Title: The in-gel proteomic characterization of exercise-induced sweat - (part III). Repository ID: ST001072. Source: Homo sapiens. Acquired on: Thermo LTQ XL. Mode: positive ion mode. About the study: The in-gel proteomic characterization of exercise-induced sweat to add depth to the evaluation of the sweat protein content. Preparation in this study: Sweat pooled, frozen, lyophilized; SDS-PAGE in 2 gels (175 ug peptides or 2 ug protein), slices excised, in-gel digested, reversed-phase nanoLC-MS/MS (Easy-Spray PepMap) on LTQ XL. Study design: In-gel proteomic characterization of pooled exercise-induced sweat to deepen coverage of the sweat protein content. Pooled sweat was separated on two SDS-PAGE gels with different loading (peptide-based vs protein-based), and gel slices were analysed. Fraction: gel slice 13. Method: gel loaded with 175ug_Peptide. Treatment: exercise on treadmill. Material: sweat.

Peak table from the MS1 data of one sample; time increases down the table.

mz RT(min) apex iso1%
770.405 42.93 3.9e3 -
827.934 43.09 2.4e3 -
401.240 43.69 6.0e3 -
1203.914 43.69 5.1e3 -
489.278 43.69 2.5e3 -
366.140 44.13 1.1e4 -
657.235 44.13 6.6e3 -
1211.135 44.13 6.3e3 -
1211.633 44.19 4.3e3 -
1130.832 44.27 5.5e3 -
919.652 44.27 4.7e3 -
902.268 44.40 1.1e4 -
373.281 44.40 9.9e3 -
1123.327 44.40 9.6e3 181
1130.584 44.69 4.1e3 -
567.387 45.01 5.0e3 -
923.481 45.78 1.3e4 -
1088.070 45.78 1.2e4 -
414.199 45.78 1.1e4 -
1397.220 46.10 1.3e4 -
1135.086 46.25 1.4e4 -
1671.985 46.25 1.3e4 -
670.450 46.25 1.1e4 -
915.079 46.41 1.3e4 -
1101.766 46.41 1.1e4 -
1183.273 46.57 1.2e4 -
1117.114 46.57 1.1e4 -
1092.076 46.72 1.4e4 -
1137.908 46.72 1.3e4 -
1114.078 46.72 1.2e4 -
1196.384 46.72 9.9e3 -
1015.529 46.87 1.4e4 -
1124.586 46.87 1.4e4 -
405.177 46.87 1.1e4 -
860.427 46.87 9.8e3 -
1266.739 46.87 7.4e3 -
1135.839 47.03 1.3e4 -
1064.157 47.03 1.1e4 -
763.483 47.03 9.5e3 -
1032.055 47.19 1.2e4 -
1122.179 47.36 9.3e3 -
1124.385 47.36 8.5e3 -
1344.708 47.36 8.2e3 -
1170.593 47.36 7.8e3 -
967.527 47.51 7.4e3 -
1202.378 47.67 1.3e4 -
999.539 47.67 1.2e4 -
1268.660 47.67 1.2e4 -
1422.678 47.67 9.9e3 -
1117.582 47.67 9.8e3 -
637.350 47.67 7.4e3 -
1224.893 47.83 1.4e4 -
1136.341 47.83 9.9e3 -
1197.367 47.83 9.1e3 -
773.448 47.83 8.1e3 -
973.232 47.83 7.8e3 -
1117.777 47.99 1.0e4 -
1157.857 47.99 9.7e3 -
1093.078 47.99 7.6e3 -
1063.816 48.14 1.4e4 -
1401.967 48.14 1.2e4 -
973.483 48.14 9.6e3 -
1117.979 48.14 9.2e3 -
1274.676 48.14 7.2e3 -
1565.847 48.14 7.0e3 -
1168.112 48.14 6.8e3 -
1396.973 48.29 1.4e4 -
1196.870 48.29 9.6e3 -
1397.219 48.29 7.9e3 -
1084.609 48.29 6.1e3 -
1104.579 48.45 1.1e4 -
714.458 48.45 8.1e3 -
1288.702 48.61 6.7e3 -
1102.327 48.61 5.6e3 -
1038.307 48.61 5.2e3 -
1041.547 48.78 9.9e3 -
359.171 48.78 7.0e3 -
1337.727 48.78 6.6e3 -
1197.621 48.78 5.3e3 -
1269.163 48.78 4.9e3 -
1115.379 48.93 8.0e3 -
1219.951 48.93 7.4e3 -
934.488 48.93 6.1e3 -
1064.556 49.41 5.3e3 -
1117.180 49.41 4.6e3 -
1046.954 50.22 4.5e3 -
1115.983 50.38 1.3e4 -
1208.631 50.38 3.9e3 -
363.178 50.58 4.1e3 -
1521.832 50.58 3.1e3 -
367.993 50.85 2.9e3 -
418.996 50.94 7.6e3 -
1201.644 51.39 3.4e3 -
1106.574 51.39 1.5e3 -
1521.877 51.43 2.8e3 -
925.146 51.45 2.7e3 -
421.259 51.45 2.4e3 -
781.374 51.45 2.1e3 -
1119.180 51.48 2.6e3 -
370.883 51.48 1.9e3 -
1138.594 51.56 2.5e3 -
665.345 51.62 2.3e3 -
1116.583 51.71 7.8e3 -
1110.838 51.71 7.7e3 -
1110.585 51.71 6.5e3 -
1112.382 51.71 5.4e3 -
1118.983 51.71 4.0e3 -
1111.338 51.71 3.9e3 -
714.433 51.71 2.5e3 -
1315.781 51.71 2.1e3 -
429.089 51.98 8.5e3 -
927.985 51.98 6.3e3 -
351.176 52.06 5.4e3 -
927.319 52.06 4.6e3 -
480.221 52.06 1.7e3 -
1109.780 52.15 3.7e3 -
1046.569 52.15 3.6e3 -
1118.779 52.23 3.9e3 -
527.210 52.23 2.4e3 -
424.897 52.23 1.3e3 -
415.037 52.32 8.1e3 -
351.215 52.32 1.5e3 -
1314.777 52.35 2.6e3 -
413.251 52.35 2.2e3 -
1390.725 52.38 2.8e3 -
419.995 52.38 1.9e3 -
927.989 52.42 4.6e3 -
356.070 52.43 7.4e3 -
1143.098 52.44 5.8e3 -
1116.583 52.44 4.9e3 -
714.434 52.44 3.2e3 88
704.265 52.44 2.9e3 -
1391.229 52.46 5.2e3 -
1110.838 52.46 4.7e3 -
1144.581 52.46 4.7e3 -
439.722 52.46 3.0e3 -
927.821 52.48 4.5e3 -
1116.784 52.48 4.3e3 -
430.088 52.48 2.7e3 -
367.993 52.53 2.0e3 -
1116.982 52.57 8.2e3 -
880.446 52.57 3.4e3 -
933.485 52.57 2.7e3 -
780.957 52.57 2.2e3 -
1121.568 52.59 3.8e3 -
1016.541 52.59 3.4e3 -
1202.695 52.59 2.7e3 -
1144.246 52.62 4.9e3 -
461.251 52.62 3.4e3 -
1119.182 52.62 3.2e3 -
845.449 52.68 3.6e3 -
1178.590 52.68 3.0e3 -
682.885 52.68 2.1e3 -
441.210 52.75 6.1e3 -
666.285 52.75 2.6e3 -
1119.381 52.81 2.7e3 -
590.326 52.90 2.2e3 -
445.256 52.92 4.2e3 -
1391.227 52.94 2.3e3 -
1121.569 53.01 2.9e3 -
1107.577 53.01 2.4e3 -
351.232 53.08 1.0e4 -
369.243 53.08 9.0e3 -
387.254 53.08 8.9e3 -
405.264 53.08 8.5e3 -
422.291 53.08 4.3e3 -
409.220 53.08 2.8e3 -
1202.696 53.08 2.3e3 -
370.883 53.08 1.7e3 -
845.448 53.14 2.5e3 -
661.364 53.14 1.9e3 -
1112.380 53.22 3.1e3 -
1017.043 53.22 2.7e3 -
419.995 53.22 2.1e3 -
927.487 53.25 2.4e3 -
458.189 53.25 1.9e3 -
682.883 53.28 1.7e3 -
1008.546 53.33 4.1e3 -
1110.585 53.33 3.3e3 -
1110.378 53.33 2.9e3 -
479.157 53.43 3.8e3 -
1143.098 53.43 3.1e3 -
441.210 53.48 1.0e4 -
457.175 53.48 3.6e3 -
379.171 53.48 3.2e3 -
463.192 53.48 3.0e3 -
369.123 53.57 2.9e3 -
351.176 53.59 2.2e3 -
360.233 53.61 2.3e3 -
1521.993 53.61 1.9e3 -
1390.981 53.61 1.8e3 -
1144.247 53.67 4.6e3 -
1119.180 53.67 4.2e3 -
434.269 53.67 3.2e3 -
880.444 53.67 2.3e3 -
1116.584 53.71 3.8e3 -
1113.784 53.71 3.3e3 -
370.883 53.71 2.7e3 -
503.108 53.74 4.2e3 -
1143.347 53.74 4.1e3 -
